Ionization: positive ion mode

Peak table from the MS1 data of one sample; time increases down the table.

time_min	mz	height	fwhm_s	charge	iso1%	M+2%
15.97	542.561	3.4e1	13	-	-	-
15.97	551.537	3.4e1	4	-	-	-
15.97	686.642	3.2e1	6	-	-	-
15.97	698.659	2.3e1	8	-	-	-
15.97	511.494	2.2e1	7	-	-	-
15.97	142.993	2.0e1	4	-	-	-
15.97	640.575	2.0e1	6	-	-	-
15.98	649.403	4.1e1	5	-	-	-
15.98	273.169	2.7e1	7	-	-	-
15.98	181.126	2.0e1	3	-	-	-
15.99	615.407	4.7e1	4	-	-	-
15.99	782.574	4.3e1	10	-	-	-
15.99	690.684	4.2e1	5	-	-	-
15.99	435.292	3.1e1	4	-	-	-
15.99	498.505	2.9e1	3	-	-	-
15.99	182.964	2.3e1	8	-	-	-
16.00	184.987	5.4e1	8	-	-	-
16.00	637.637	4.2e1	16	-	-	-
16.00	616.411	4.2e1	3	-	-	-
16.00	546.494	3.7e1	7	-	-	-
16.00	647.630	3.1e1	4	-	-	-
16.00	634.420	2.7e1	3	-	-	-
16.00	525.510	2.7e1	9	-	-	-
16.00	643.583	2.6e1	4	-	-	-
16.01	228.194	3.9e1	4	-	-	-
16.01	553.545	3.8e1	5	-	-	-
16.01	684.625	3.3e1	10	-	-	-
16.01	377.264	2.5e1	3	-	-	-
16.01	186.983	2.5e1	9	-	-	-
16.01	938.598	2.2e1	7	-	-	-
16.02	310.731	7.4e1	4	-	-	-
16.02	641.592	5.9e1	3	-	-	-
16.02	397.290	5.3e1	13	-	-	-
16.02	623.619	5.2e1	10	-	-	-
16.02	312.639	4.6e1	4	-	-	-
16.02	663.662	3.8e1	4	-	-	-
16.02	572.527	2.5e1	3	-	-	-
16.02	265.959	2.1e1	7	-	-	-
16.02	506.472	2.0e1	4	-	-	-
16.02	716.687	3.0e1	9	-	-	-
